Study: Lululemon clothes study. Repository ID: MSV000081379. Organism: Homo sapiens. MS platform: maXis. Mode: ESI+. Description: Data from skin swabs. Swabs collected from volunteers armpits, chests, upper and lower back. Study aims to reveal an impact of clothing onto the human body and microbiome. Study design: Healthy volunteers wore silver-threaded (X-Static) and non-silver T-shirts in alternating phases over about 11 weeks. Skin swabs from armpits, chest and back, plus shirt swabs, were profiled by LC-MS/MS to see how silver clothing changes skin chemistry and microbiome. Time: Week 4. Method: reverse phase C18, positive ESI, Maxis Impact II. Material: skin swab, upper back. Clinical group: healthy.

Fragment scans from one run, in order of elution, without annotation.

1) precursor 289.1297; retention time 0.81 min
mz,intensity
95.048,178
132.102,184
149.128,178
185.058,189
230.082,270
247.051,184
259.987,211
272.135,232
272.160,205
289.131,999

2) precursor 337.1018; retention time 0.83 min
mz,intensity
127.090,148
145.015,165
169.085,152
181.079,117
228.118,126
233.077,126
268.073,130
334.131,148
335.166,204
337.103,999

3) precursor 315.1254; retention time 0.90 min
mz,intensity
88.036,233
106.050,452
112.088,226
128.086,294
132.061,267
149.059,999
159.076,246
171.114,301
203.106,226
229.121,260

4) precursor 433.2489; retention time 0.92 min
mz,intensity
163.091,134
164.922,111
224.831,162
228.121,999
230.126,126
234.094,126
239.084,146
273.062,142
380.849,154
431.132,115

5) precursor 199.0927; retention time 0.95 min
mz,intensity
84.082,168
86.098,242
93.070,168
105.034,174
118.032,248
177.976,199
180.075,199
182.155,161
183.135,161
199.095,999

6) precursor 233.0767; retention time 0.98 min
mz,intensity
86.097,175
117.069,221
137.055,282
146.041,183
154.091,206
181.087,236
186.992,198
204.961,206
223.004,214
233.079,999

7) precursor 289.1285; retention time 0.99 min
mz,intensity
157.086,381
202.106,300
230.080,481
231.089,291
236.995,309
239.996,427
261.057,291
267.985,345
270.999,300
289.132,999

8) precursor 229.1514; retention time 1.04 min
mz,intensity
79.881,767
86.101,999
105.028,627
116.066,720
151.109,767
169.081,651
182.085,697
183.148,767
212.098,883
213.109,651

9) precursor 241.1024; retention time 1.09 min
mz,intensity
97.101,192
138.981,215
141.092,289
149.023,207
165.998,229
196.065,229
207.088,274
226.111,303
237.136,222
241.102,999

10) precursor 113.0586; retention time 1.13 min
mz,intensity
113.060,999
113.354,137

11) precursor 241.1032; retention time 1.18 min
mz,intensity
113.051,209
159.079,183
161.057,145
164.002,158
196.050,171
200.086,240
216.017,158
223.173,228
224.013,196
241.105,999

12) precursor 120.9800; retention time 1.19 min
mz,intensity
80.221,259
84.959,999
102.971,370
120.981,694

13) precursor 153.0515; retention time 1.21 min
mz,intensity
125.001,169
135.100,427
136.103,185
150.808,113
153.053,999

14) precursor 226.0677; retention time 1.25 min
mz,intensity
84.046,245
102.055,245
125.095,254
166.118,262
168.935,254
183.109,271
204.129,322
205.038,279
207.059,254
226.069,999

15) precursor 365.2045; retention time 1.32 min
mz,intensity
146.059,100
147.063,80
167.068,88
183.103,128
188.070,690
189.074,191
205.069,120
205.098,999
224.093,95
363.176,83

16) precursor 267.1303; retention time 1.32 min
mz,intensity
105.034,279
106.049,205
171.127,295
209.104,205
210.102,229
217.022,197
221.137,311
233.050,197
265.147,295
267.130,999

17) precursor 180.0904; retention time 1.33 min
mz,intensity
123.039,380
162.059,619
162.085,595
163.073,666
171.088,761
180.088,999

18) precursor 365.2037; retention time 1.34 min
mz,intensity
146.065,110
183.101,116
188.071,999
189.077,110
205.098,855
206.101,116
234.079,181
235.085,101
251.101,135
300.174,98

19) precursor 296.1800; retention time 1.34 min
mz,intensity
81.911,106
109.103,135
120.086,123
136.075,151
165.049,115
172.087,119
183.099,999
184.103,123
204.041,123
259.210,123

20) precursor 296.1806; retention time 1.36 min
mz,intensity
95.085,105
110.073,136
114.078,101
120.077,101
165.070,101
179.082,101
183.063,133
183.100,999
184.103,227
206.043,122

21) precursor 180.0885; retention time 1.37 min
mz,intensity
85.064,673
121.098,720
131.040,999
142.056,697
145.111,766
161.971,673
162.087,720
164.071,766
175.128,790
180.088,720

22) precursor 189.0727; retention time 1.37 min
mz,intensity
110.069,368
118.065,684
123.085,326
143.076,326
144.078,599
146.060,999
160.063,326
162.008,336
170.055,347
189.074,852

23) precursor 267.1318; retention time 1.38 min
mz,intensity
95.050,261
124.103,203
135.080,224
149.040,224
149.059,232
166.164,203
189.130,290
205.083,253
247.063,268
267.133,999

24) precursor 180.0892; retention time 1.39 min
mz,intensity
95.050,408
102.091,510
125.098,530
138.057,428
143.109,510
152.013,632
164.058,387
171.069,591
171.090,714
180.087,999

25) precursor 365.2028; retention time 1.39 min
mz,intensity
146.061,326
175.078,152
183.099,268
188.069,999
205.096,571
206.098,210
224.087,170
227.069,183
235.146,156
251.098,183

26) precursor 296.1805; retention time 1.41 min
mz,intensity
125.099,53
136.075,50
183.063,93
183.100,999
184.103,85
216.905,49
218.079,41
277.117,132
279.037,48
292.070,44

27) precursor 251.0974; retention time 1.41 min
mz,intensity
88.041,166
101.060,160
127.121,215
180.067,155
184.106,166
205.075,160
208.974,166
234.939,155
235.142,188
251.097,999

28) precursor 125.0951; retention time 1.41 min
mz,intensity
89.965,150
97.105,137
107.087,431
107.971,144
125.094,999

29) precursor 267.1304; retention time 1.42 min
mz,intensity
99.044,130
143.106,153
155.071,130
166.086,130
180.088,177
181.046,125
207.122,149
210.032,190
228.058,153
267.132,999

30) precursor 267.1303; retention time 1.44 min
mz,intensity
125.093,193
153.054,193
162.077,187
167.100,181
183.091,187
217.075,175
239.065,169
250.153,181
259.098,175
267.130,999

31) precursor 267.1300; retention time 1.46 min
mz,intensity
143.112,155
144.114,133
149.108,128
161.100,146
169.067,119
180.091,146
210.067,115
239.065,119
248.063,146
267.129,999

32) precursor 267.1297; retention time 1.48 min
mz,intensity
125.097,726
138.101,681
147.953,590
183.072,500
189.128,659
224.117,613
229.082,726
232.136,500
233.078,568
264.055,999

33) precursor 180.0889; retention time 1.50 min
mz,intensity
96.054,852
123.076,646
124.047,794
125.100,999
143.100,794
151.014,617
171.075,705
176.028,705

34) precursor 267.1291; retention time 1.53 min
mz,intensity
97.103,113
110.073,146
125.057,184
167.072,165
178.071,184
207.090,127
208.095,155
229.079,141
265.108,122
267.132,999

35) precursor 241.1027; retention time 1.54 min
mz,intensity
120.079,240
135.080,208
153.005,224
165.088,224
179.072,264
183.095,583
196.062,240
203.055,296
211.110,224
241.105,999

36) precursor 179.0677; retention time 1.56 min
mz,intensity
124.052,304
125.095,380
138.071,369
141.961,326
144.004,337
147.065,348
154.952,315
155.068,413
171.093,467
179.069,999

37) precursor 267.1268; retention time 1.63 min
mz,intensity
141.090,175
162.087,216
163.075,169
183.097,189
207.107,189
209.118,189
233.229,182
264.025,223
265.146,182
267.126,999

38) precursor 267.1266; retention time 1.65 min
mz,intensity
120.081,187
123.081,208
150.024,173
167.105,229
169.119,229
222.104,236
249.149,180
249.196,222
251.974,208
267.130,999

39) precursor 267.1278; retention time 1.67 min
mz,intensity
83.016,263
109.056,185
113.089,191
119.088,174
173.050,245
186.032,174
203.055,215
217.020,203
249.143,180
267.126,999

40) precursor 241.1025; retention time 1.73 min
mz,intensity
113.024,275
124.081,275
135.027,283
136.075,241
181.048,241
183.108,250
199.102,283
217.008,233
218.047,466
241.104,999

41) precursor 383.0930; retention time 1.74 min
mz,intensity
127.040,251
156.082,201
166.968,223
194.131,208
213.021,208
222.085,237
271.179,216
319.130,230
338.172,237
383.093,999

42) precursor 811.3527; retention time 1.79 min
mz,intensity
290.130,134
402.128,140
441.057,134
467.111,124
472.233,150
508.257,157
536.253,204
637.325,124
638.299,110
811.355,999

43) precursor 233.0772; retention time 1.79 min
mz,intensity
85.034,113
107.083,139
119.101,91
137.059,74
146.045,182
169.018,135
214.985,117
217.139,74
231.057,56
233.078,999

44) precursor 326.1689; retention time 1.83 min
mz,intensity
110.075,121
111.057,111
114.091,104
166.110,108
209.095,153
214.915,108
235.138,108
267.112,170
324.160,108
326.173,999

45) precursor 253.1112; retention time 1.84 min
mz,intensity
83.052,244
140.067,220
188.072,220
193.085,999
194.088,228
216.949,252
227.025,252
229.993,252
231.084,268
234.113,220

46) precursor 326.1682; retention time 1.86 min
mz,intensity
110.074,123
156.074,104
159.080,107
182.039,117
205.055,126
223.185,107
263.024,136
281.151,110
289.157,123
326.171,999

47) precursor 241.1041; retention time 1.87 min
mz,intensity
102.093,278
109.064,278
145.099,243
181.050,252
182.085,243
183.104,243
185.166,243
207.064,269
223.114,287
241.106,999

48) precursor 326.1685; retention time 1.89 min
mz,intensity
156.077,322
165.098,256
193.125,204
207.064,270
213.117,197
217.019,256
247.295,210
271.176,217
282.195,217
326.170,999

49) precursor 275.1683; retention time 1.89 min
mz,intensity
85.038,243
96.089,243
99.051,237
116.032,230
197.127,346
202.086,487
202.196,295
215.139,999
235.079,243
275.170,871

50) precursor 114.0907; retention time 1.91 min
mz,intensity
97.064,222
114.091,999

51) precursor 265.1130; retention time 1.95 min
mz,intensity
120.080,912
155.111,516
184.103,551
191.042,516
207.063,500
207.108,482
236.976,516
249.119,671
253.072,585
256.103,999

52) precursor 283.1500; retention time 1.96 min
mz,intensity
121.085,150
205.084,183
215.111,155
223.091,166
231.027,172
243.088,211
257.073,172
268.144,200
275.081,289
283.151,999

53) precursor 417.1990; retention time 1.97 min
mz,intensity
131.024,287
156.104,250
175.099,257
179.037,257
183.101,375
217.097,999
218.102,272
223.091,330
227.088,382
288.027,235

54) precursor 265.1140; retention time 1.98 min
mz,intensity
104.050,109
120.082,238
121.094,109
167.074,179
184.103,105
207.099,112
219.078,126
222.112,116
227.079,112
265.117,999

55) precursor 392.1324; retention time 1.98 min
mz,intensity
84.046,231
120.081,225
183.078,219
191.066,487
193.083,300
223.093,749
281.084,225
303.086,999
304.089,418
379.917,225

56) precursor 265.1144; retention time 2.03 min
mz,intensity
120.079,358
145.101,109
153.056,123
166.062,228
173.084,217
223.100,116
245.064,119
247.085,134
248.078,116
265.116,999

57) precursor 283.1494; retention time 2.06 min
mz,intensity
110.073,86
139.072,83
159.079,122
220.120,77
223.093,133
232.097,110
253.145,88
255.037,77
265.143,138
283.153,999

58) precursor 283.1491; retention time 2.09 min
mz,intensity
86.099,116
109.070,123
133.083,127
164.061,120
167.072,120
215.029,123
223.093,116
237.040,155
265.150,183
283.150,999

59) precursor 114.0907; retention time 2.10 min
mz,intensity
97.070,175
114.091,999

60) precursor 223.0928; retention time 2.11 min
mz,intensity
112.088,112
158.094,123
167.113,138
177.017,105
181.116,146
182.078,183
187.079,105
193.131,120
212.066,116
223.093,999

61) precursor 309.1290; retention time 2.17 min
mz,intensity
97.013,104
97.029,132
115.076,126
137.060,123
170.060,104
236.103,101
241.068,101
254.029,145
289.977,101
309.131,999

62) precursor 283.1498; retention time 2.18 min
mz,intensity
151.077,131
195.028,135
197.096,127
223.091,180
240.116,127
241.040,157
249.124,131
267.154,165
272.102,127
283.151,999

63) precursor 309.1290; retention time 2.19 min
mz,intensity
173.123,68
177.001,76
182.085,70
185.077,87
189.141,68
222.991,80
236.054,68
273.137,87
293.164,78
309.131,999

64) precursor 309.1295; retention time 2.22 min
mz,intensity
176.983,166
183.064,146
184.100,156
185.076,185
186.116,151
229.066,166
268.073,229
291.134,161
307.111,151
309.131,999

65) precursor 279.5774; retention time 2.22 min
mz,intensity
98.974,373
124.059,169
172.971,194
183.002,184
184.076,174
185.079,268
187.041,179
195.064,179
268.069,999
277.077,338

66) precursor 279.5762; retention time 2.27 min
mz,intensity
127.037,254
185.082,689
187.080,236
203.054,242
219.065,385
238.988,341
259.064,627
263.090,341
268.071,999
277.077,546

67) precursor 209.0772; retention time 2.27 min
mz,intensity
101.057,127
105.032,94
135.092,111
147.106,90
166.066,114
178.066,90
179.031,90
194.057,208
194.117,90
209.080,999

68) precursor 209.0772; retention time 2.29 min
mz,intensity
123.041,242
143.052,322
153.054,226
170.057,250
178.060,346
180.120,210
191.107,226
193.114,201
193.142,250
209.078,999

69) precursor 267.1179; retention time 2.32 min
mz,intensity
119.084,525
120.083,575
161.062,762
172.003,575
173.099,559
189.048,542
191.060,525
242.086,609
249.083,575
265.104,999

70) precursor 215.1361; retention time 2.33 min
mz,intensity
95.089,919
109.066,659
144.071,659
150.121,620
155.107,999
173.047,680
177.052,640
179.002,599
179.085,799
203.069,680

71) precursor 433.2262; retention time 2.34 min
mz,intensity
203.067,217
203.143,201
231.171,325
237.074,225
284.128,999
285.128,209
302.134,484
415.211,244
431.201,252
433.229,279

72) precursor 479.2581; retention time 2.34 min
mz,intensity
239.099,140
241.139,201
251.099,151
251.125,999
252.126,334
265.149,140
278.120,158
282.146,165
305.169,162
376.141,151

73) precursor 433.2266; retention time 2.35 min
mz,intensity
203.047,429
231.173,295
232.177,281
256.129,366
284.123,774
285.129,500
302.135,999
303.124,281
372.239,281
425.148,281

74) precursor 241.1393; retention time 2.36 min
mz,intensity
113.062,192
123.083,199
132.101,316
143.062,199
155.073,279
165.052,223
165.088,236
205.124,192
225.150,230
241.142,999

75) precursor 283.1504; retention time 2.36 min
mz,intensity
99.043,330
167.072,284
176.054,277
183.099,269
222.083,484
225.153,300
265.144,469
272.141,307
275.089,269
283.150,999

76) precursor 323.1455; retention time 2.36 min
mz,intensity
97.039,166
142.124,177
151.082,193
240.073,177
249.121,172
263.092,166
268.194,193
294.058,219
305.115,198
323.148,999

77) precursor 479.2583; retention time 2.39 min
mz,intensity
152.107,49
176.046,60
181.052,49
251.126,999
252.129,116
253.134,134
265.127,72
267.125,82
279.150,49
427.821,53

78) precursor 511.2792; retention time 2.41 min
mz,intensity
151.037,482
187.106,312
241.140,347
251.125,383
267.120,446
281.134,439
323.151,581
325.164,999
326.175,333
328.220,312

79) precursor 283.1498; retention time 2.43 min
mz,intensity
135.078,131
209.117,190
230.077,118
245.114,137
249.130,109
265.143,398
267.135,168
277.038,190
281.134,137
283.152,999

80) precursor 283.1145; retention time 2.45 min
mz,intensity
121.089,60
137.097,55
189.126,57
201.074,62
218.088,62
225.112,55
265.142,144
281.142,114
281.174,65
283.116,999

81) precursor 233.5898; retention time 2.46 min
mz,intensity
88.039,804
116.106,780
143.029,999
162.065,658
173.122,829
177.005,756
187.096,731
194.090,682
199.079,756
231.066,707

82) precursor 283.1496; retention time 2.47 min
mz,intensity
156.072,47
167.105,53
194.054,55
207.099,50
226.006,57
255.024,63
265.143,109
266.141,88
281.085,49
283.153,999

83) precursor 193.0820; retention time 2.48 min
mz,intensity
94.074,226
120.084,180
150.063,300
154.994,173
170.115,173
174.970,266
176.994,206
177.055,200
182.072,333
193.084,999

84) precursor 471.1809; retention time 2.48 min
mz,intensity
148.062,143
149.095,120
159.092,123
234.085,212
242.121,129
327.085,133
441.171,149
466.217,139
469.235,136
471.186,999

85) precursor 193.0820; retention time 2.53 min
mz,intensity
101.012,176
107.083,157
110.058,248
142.052,229
150.065,242
171.077,202
176.083,163
177.100,215
177.123,189
193.082,999

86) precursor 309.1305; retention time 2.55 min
mz,intensity
185.066,103
197.074,82
218.106,82
234.152,91
251.086,100
279.130,82
283.187,86
293.093,89
305.188,114
309.131,999

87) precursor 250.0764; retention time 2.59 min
mz,intensity
97.026,206
115.041,347
124.990,229
151.111,188
154.122,200
193.065,223
206.123,200
232.118,217
240.079,223
250.078,999

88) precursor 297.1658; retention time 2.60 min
mz,intensity
133.051,256
138.099,172
185.061,231
203.071,256
245.117,285
265.094,197
273.075,212
278.052,177
279.124,177
297.167,999

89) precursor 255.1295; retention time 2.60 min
mz,intensity
83.019,133
163.014,66
172.139,81
173.141,68
179.101,77
195.099,999
195.137,66
196.105,120
217.072,108
255.130,436

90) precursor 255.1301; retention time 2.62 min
mz,intensity
99.044,418
109.066,262
140.029,269
191.105,227
195.099,999
196.097,369
197.022,220
197.081,298
237.150,312
255.132,971

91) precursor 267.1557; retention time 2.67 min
mz,intensity
157.039,118
175.073,112
208.100,141
218.083,122
231.131,138
249.074,128
249.111,288
249.153,150
265.141,183
267.153,999

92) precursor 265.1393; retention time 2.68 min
mz,intensity
99.115,56
195.956,58
207.100,370
208.100,97
220.058,67
221.045,60
237.086,58
249.112,115
249.144,123
265.143,999

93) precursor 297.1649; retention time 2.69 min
mz,intensity
99.044,148
133.065,129
219.069,175
237.102,133
261.073,182
279.076,133
279.117,144
279.164,137
295.158,133
297.167,999

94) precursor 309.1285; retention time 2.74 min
mz,intensity
99.103,123
110.060,91
118.086,184
181.051,135
213.149,96
216.134,96
278.093,93
307.114,148
307.154,148
309.130,999

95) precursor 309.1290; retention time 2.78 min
mz,intensity
169.123,101
180.048,104
181.052,146
189.089,104
191.094,107
249.144,101
290.090,104
290.161,116
299.091,146
309.131,999

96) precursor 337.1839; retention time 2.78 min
mz,intensity
85.075,298
138.137,236
139.113,312
156.137,312
173.073,291
177.065,368
183.108,257
195.104,257
319.163,361
337.187,999

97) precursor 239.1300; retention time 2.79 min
mz,intensity
99.044,160
120.080,356
125.097,214
159.107,118
174.068,152
192.101,999
193.105,131
220.099,120
224.204,105
229.115,105

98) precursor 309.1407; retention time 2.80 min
mz,intensity
99.080,16
120.079,17
121.042,14
135.078,11
139.049,102
187.079,11
247.146,17
291.135,34
292.145,15
309.144,999

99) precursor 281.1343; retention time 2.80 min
mz,intensity
80.033,169
113.062,178
139.036,281
165.042,211
165.092,188
225.104,263
263.115,174
265.142,370
268.060,169
281.136,999

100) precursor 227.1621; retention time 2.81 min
mz,intensity
86.070,435
93.070,458
151.115,635
153.091,458
161.140,435
173.131,952
181.084,529
209.116,623
209.155,999
227.164,846

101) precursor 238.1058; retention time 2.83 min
mz,intensity
113.057,351
114.064,346
120.081,999
149.040,211
166.085,211
189.087,226
192.102,848
193.102,321
220.119,281
238.104,683

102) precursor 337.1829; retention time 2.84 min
mz,intensity
139.049,145
139.111,120
178.020,77
199.140,88
237.111,77
238.057,84
264.074,91
311.113,82
318.096,106
337.186,999

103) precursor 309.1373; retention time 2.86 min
mz,intensity
137.097,120
141.090,156
153.086,133
181.052,295
182.050,146
255.033,123
265.124,129
300.144,139
307.151,226
309.134,999

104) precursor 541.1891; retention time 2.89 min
mz,intensity
181.048,999
241.108,251
265.141,154
267.152,197
283.147,276
307.153,158
323.149,240
343.097,233
343.859,175
363.144,186

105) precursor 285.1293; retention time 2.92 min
mz,intensity
99.045,112
113.058,129
165.126,59
193.075,63
196.067,59
199.099,64
211.102,61
239.050,61
240.228,59
285.130,999

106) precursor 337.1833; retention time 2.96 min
mz,intensity
90.054,417
95.063,384
116.072,395
125.057,395
151.075,406
162.108,395
169.047,384
257.105,406
317.164,461
337.188,999

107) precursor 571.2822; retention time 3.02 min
mz,intensity
167.069,96
257.097,86
285.131,116
307.114,107
307.152,218
308.123,79
309.146,999
310.149,86
311.157,135
569.292,110

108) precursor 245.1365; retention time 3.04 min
mz,intensity
86.097,213
129.096,206
134.038,239
156.092,200
173.112,226
189.114,219
197.145,219
198.185,999
199.189,696
223.105,200

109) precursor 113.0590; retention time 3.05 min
mz,intensity
90.950,94
113.059,999

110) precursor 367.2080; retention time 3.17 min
mz,intensity
221.118,178
283.126,141
292.162,128
309.165,165
320.663,135
349.197,185
361.120,145
365.147,229
365.196,424
367.209,999

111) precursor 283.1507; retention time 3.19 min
mz,intensity
97.066,141
141.057,129
167.068,137
197.067,133
207.047,137
207.104,169
250.090,173
265.185,133
267.138,137
283.150,999

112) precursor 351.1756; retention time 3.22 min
mz,intensity
132.043,117
171.124,124
203.140,117
208.075,120
223.138,111
258.070,140
307.098,114
321.116,130
349.196,206
351.178,999

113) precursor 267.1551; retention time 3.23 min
mz,intensity
93.072,134
167.067,126
207.138,126
209.117,182
229.048,126
247.062,141
249.093,141
249.147,160
258.084,323
267.156,999

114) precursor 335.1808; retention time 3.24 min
mz,intensity
113.068,121
180.048,109
184.098,95
201.102,109
207.134,95
209.084,92
211.085,92
228.040,118
265.189,95
335.184,999

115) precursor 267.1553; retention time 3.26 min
mz,intensity
107.051,115
121.063,148
183.035,126
197.008,144
208.138,133
223.164,130
231.135,173
233.139,112
249.153,213
267.157,999

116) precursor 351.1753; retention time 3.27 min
mz,intensity
109.068,154
120.081,154
181.116,145
187.079,145
310.201,141
333.127,176
334.167,198
335.215,154
349.206,269
351.178,999

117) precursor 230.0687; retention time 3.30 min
mz,intensity
105.032,427
109.066,300
109.102,263
115.072,281
143.105,291
165.086,272
174.076,272
212.125,372
215.021,572
230.068,999

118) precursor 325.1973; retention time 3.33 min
mz,intensity
139.074,256
155.111,302
179.104,263
191.069,263
229.121,271
247.132,279
289.151,318
323.147,666
323.185,666
325.196,999
